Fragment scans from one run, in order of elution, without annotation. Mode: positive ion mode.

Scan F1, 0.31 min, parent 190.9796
-----
105.962;999
108.924;345
142.921;131
-----

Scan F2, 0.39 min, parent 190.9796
-----
105.963;999
106.110;62
112.922;255
113.023;41
128.904;123
128.915;72
149.951;117
160.102;138
-----

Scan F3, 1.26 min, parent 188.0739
-----
118.065;239
118.076;115
138.035;999
138.067;110
-----

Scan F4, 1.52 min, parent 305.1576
-----
175.052;253
214.054;32
265.100;234
277.107;64
305.158;999
-----

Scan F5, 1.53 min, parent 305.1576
-----
178.201;50
200.142;45
232.074;165
232.111;36
273.116;182
305.156;999
-----

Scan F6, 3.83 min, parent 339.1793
-----
232.222;36
304.017;72
311.132;104
337.279;108
339.181;999
-----

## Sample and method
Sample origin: Salinispora cortesiana
Acquired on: 6520 Quadrupole Time-of-Flight LC/MS
Preparation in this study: Cultures grown in A1 medium, extracted with ethyl acetate at day 7 and 12; LC-MS on an Agilent 6520 Q-TOF, positive ionization.
Time: day 7
Strain: CNY_202
Extract: ethyl acetate
Setting: isolation site: Sea of Cortez
Medium: A1 medium
Dataset: Salinispora chemotyping project
Tags: salinispora
Accession: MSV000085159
